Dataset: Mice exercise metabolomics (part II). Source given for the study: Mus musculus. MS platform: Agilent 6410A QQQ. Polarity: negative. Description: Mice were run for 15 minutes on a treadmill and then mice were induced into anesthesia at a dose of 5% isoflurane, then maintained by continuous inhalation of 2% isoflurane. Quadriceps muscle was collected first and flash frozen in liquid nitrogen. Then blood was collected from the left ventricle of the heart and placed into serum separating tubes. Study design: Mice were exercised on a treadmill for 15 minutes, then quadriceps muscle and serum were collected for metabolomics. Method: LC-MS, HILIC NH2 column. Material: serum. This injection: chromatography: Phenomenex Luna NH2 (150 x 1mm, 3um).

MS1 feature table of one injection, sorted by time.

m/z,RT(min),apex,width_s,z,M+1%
489.281,12.77,1.1e3,62,-,-
250.043,12.77,9.1e2,21,-,-
433.293,12.77,9.0e2,42,-,-
255.824,12.79,1.3e3,99,-,-
472.248,12.79,8.3e2,52,-,-
169.833,12.79,8.3e2,12,-,-
277.053,12.79,7.6e2,42,-,-
134.867,12.81,1.5e3,51,-,-
312.910,12.82,1.9e3,19,1,24
129.094,12.82,8.9e2,16,-,-
199.172,12.82,8.2e2,43,-,-
170.835,12.84,2.0e3,161,-,-
284.270,12.86,7.7e2,52,-,-
333.107,12.89,7.9e2,12,-,-
317.092,12.91,9.8e2,10,-,-
423.092,12.91,7.9e2,48,-,-
327.016,12.92,1.6e3,5,-,-
209.067,12.92,1.1e3,40,-,-
329.096,12.94,8.8e2,33,-,-
195.035,12.96,1.4e3,40,-,-
330.922,12.96,1.2e3,44,-,-
252.981,12.96,1.1e3,8,-,-
168.839,12.96,1.1e3,17,-,-
488.278,12.96,9.1e2,38,-,-
177.038,12.96,8.5e2,8,-,-
171.140,12.97,1.5e3,59,-,-
503.273,12.97,1.5e3,30,-,-
347.092,12.97,1.2e3,64,-,-
501.269,12.97,9.8e2,20,-,-
297.826,12.97,7.7e2,6,-,-
212.933,12.99,1.2e3,40,-,-
248.046,13.01,2.4e3,53,-,-
472.254,13.01,7.6e2,45,-,-
339.035,13.02,2.5e3,36,-,-
292.891,13.02,1.4e3,11,-,-
389.126,13.02,1.1e3,34,-,-
276.052,13.04,1.5e3,44,-,-
316.063,13.04,1.3e3,12,-,-
130.995,13.04,8.3e2,6,-,-
332.917,13.06,8.1e2,21,-,-
326.027,13.07,1.3e3,82,-,-
258.922,13.09,2.3e3,23,-,-
219.848,13.09,9.7e2,22,-,-
389.119,13.09,7.8e2,10,-,-
316.067,13.11,1.0e3,25,-,-
312.911,13.12,1.6e3,14,-,-
515.285,13.12,9.0e2,32,-,-
174.832,13.12,8.8e2,72,-,-
517.273,13.14,7.8e2,71,-,-
211.933,13.16,1.0e3,31,-,-
461.277,13.16,8.3e2,21,-,-
334.148,13.16,7.9e2,31,-,-
304.067,13.17,8.5e2,16,-,-
168.837,13.19,1.4e3,20,-,-
164.838,13.19,1.3e3,103,-,-
193.054,13.19,1.1e3,14,-,-
250.044,13.21,7.8e2,32,-,-
132.872,13.22,1.3e3,6,-,-
513.297,13.22,9.6e2,40,-,-
289.098,13.22,8.2e2,16,-,-
330.083,13.24,1.2e3,40,-,-
196.904,13.24,1.1e3,42,-,-
161.843,13.26,1.9e3,78,-,-
330.926,13.26,9.8e2,18,-,-
705.993,13.26,8.5e2,66,-,-
329.093,13.27,9.1e2,21,-,-
250.983,13.29,1.8e3,39,-,-
327.018,13.29,1.6e3,20,-,-
132.870,13.29,1.4e3,130,-,-
268.902,13.31,1.3e3,23,-,-
115.078,13.31,1.2e3,93,-,-
444.239,13.31,8.5e2,23,-,-
227.204,13.31,7.7e2,39,-,-
271.160,13.31,7.6e2,62,-,-
196.908,13.32,1.1e3,8,-,-
208.073,13.32,9.6e2,58,-,-
214.916,13.34,1.2e3,53,-,-
341.033,13.36,1.1e3,104,-,-
193.056,13.37,1.1e3,63,-,-
173.957,13.37,8.3e2,10,-,-
201.804,13.37,7.9e2,32,-,-
212.935,13.39,8.9e2,10,-,-
312.908,13.42,1.6e3,43,-,-
196.904,13.42,1.3e3,16,-,-
488.283,13.42,9.2e2,32,-,-
250.985,13.44,2.0e3,22,-,-
364.891,13.44,1.9e3,42,-,-
290.908,13.44,1.1e3,41,-,-
292.894,13.46,1.8e3,36,-,-
316.066,13.46,8.9e2,11,-,-
347.089,13.47,9.0e2,17,-,-
287.913,13.51,2.2e3,48,-,-
310.904,13.51,1.4e3,38,-,-
168.839,13.51,1.2e3,19,-,-
177.039,13.51,8.8e2,7,-,-
136.892,13.52,1.4e3,88,-,-
366.887,13.52,1.3e3,28,-,-
314.907,13.52,8.0e2,14,-,-
272.887,13.54,7.6e2,36,-,-
287.911,13.56,1.7e3,7,-,-
193.055,13.56,1.3e3,17,-,-
248.048,13.57,1.6e3,8,-,-
171.141,13.57,1.3e3,64,-,-
219.848,13.57,9.3e2,26,-,-
263.053,13.59,1.3e3,13,-,-
598.013,13.64,1.3e3,13,-,-
600.009,13.64,8.8e2,7,-,-
426.021,13.64,8.3e2,8,-,-
663.357,13.64,7.7e2,23,-,-
778.019,13.66,1.4e3,12,-,-
328.049,13.66,1.4e3,7,-,-
993.657,13.67,2.2e3,6,2,63
736.035,13.67,2.0e3,11,1,31
598.017,13.67,1.4e3,10,-,-
408.013,13.67,1.3e3,11,-,-
780.019,13.67,1.2e3,12,-,-
433.292,13.67,1.0e3,17,1,34
121.030,13.67,8.2e2,30,-,-
136.895,13.69,1.1e3,10,-,-
619.992,13.71,1.1e3,12,-,-
417.076,13.77,9.8e2,18,-,-
219.845,13.79,1.1e3,20,-,-
276.051,13.79,1.0e3,10,-,-
201.804,13.79,8.4e2,9,-,-
174.957,13.81,2.0e3,98,1,15
327.019,13.81,1.9e3,38,-,-
172.835,13.81,1.3e3,40,-,-
331.106,13.81,9.0e2,38,-,-
444.244,13.81,7.7e2,40,-,-
196.905,13.82,1.3e3,4,-,-
256.239,13.82,1.2e3,45,-,-
263.056,13.82,9.8e2,11,-,-
330.082,13.84,9.2e2,11,-,-
219.850,13.86,1.1e3,8,-,-
290.911,13.86,1.0e3,7,-,-
470.256,13.86,9.1e2,46,-,-
274.056,13.87,1.6e3,12,-,-
168.838,13.89,1.1e3,31,-,-
161.845,13.89,9.0e2,10,-,-
388.133,13.89,8.0e2,22,-,-
310.903,13.91,1.3e3,14,-,-
347.091,13.92,8.5e2,15,-,-
169.835,13.92,7.9e2,19,-,-
255.825,13.94,1.5e3,63,-,-
129.094,13.94,8.1e2,67,-,-
664.106,13.96,1.1e3,13,-,-
199.172,13.96,1.0e3,33,-,-
121.032,13.96,8.0e2,26,-,-
330.922,13.97,1.0e3,19,-,-
276.056,13.97,9.1e2,19,-,-
174.835,13.97,8.2e2,24,-,-
326.026,13.97,8.1e2,24,-,-
684.085,13.99,1.4e3,9,1,37
635.359,13.99,1.3e3,42,-,-
209.068,13.99,9.4e2,8,-,-
263.054,13.99,8.6e2,21,-,-
299.822,14.01,1.0e3,35,-,-
487.285,14.04,2.4e3,111,-,-
170.835,14.04,1.6e3,38,-,-
136.890,14.06,1.1e3,8,-,-
174.059,14.06,8.5e2,17,-,-
214.916,14.07,1.6e3,23,-,-
196.904,14.07,1.1e3,13,-,-
461.276,14.07,9.9e2,27,-,-
880.022,14.07,9.0e2,45,-,-
209.936,14.09,2.2e3,39,-,-
250.982,14.11,1.8e3,20,-,-
255.822,14.11,1.7e3,16,-,-
290.909,14.11,1.2e3,17,-,-
274.053,14.12,2.1e3,27,-,-
806.989,14.12,1.1e3,122,-,-
488.285,14.12,9.8e2,39,-,-
257.821,14.14,1.8e3,121,-,-
195.035,14.14,1.3e3,55,-,-
311.908,14.14,1.0e3,26,-,-
208.075,14.14,9.1e2,15,-,-
289.911,14.16,1.5e3,35,-,-
115.080,14.16,8.7e2,9,-,-
209.067,14.16,8.0e2,13,-,-
283.265,14.17,2.4e3,20,-,-
143.109,14.17,1.2e3,21,-,-
433.293,14.17,1.1e3,8,-,-
174.830,14.17,9.2e2,12,-,-
221.844,14.17,8.2e2,32,-,-
268.903,14.19,1.4e3,30,-,-
272.886,14.19,8.6e2,20,-,-
366.888,14.21,1.6e3,35,-,-
212.934,14.21,8.3e2,7,-,-
258.923,14.26,2.6e3,37,-,-
157.126,14.26,2.3e3,13,-,-
501.266,14.27,1.3e3,88,-,-
461.275,14.27,9.9e2,9,-,-
174.837,14.27,8.1e2,8,-,-
163.841,14.27,7.8e2,22,-,-
255.826,14.29,1.4e3,7,-,-
176.047,14.29,1.3e3,55,-,-
982.997,14.31,2.2e3,78,1,27
336.900,14.31,1.8e3,36,-,-
132.870,14.31,1.3e3,36,-,-
211.933,14.31,1.2e3,12,-,-
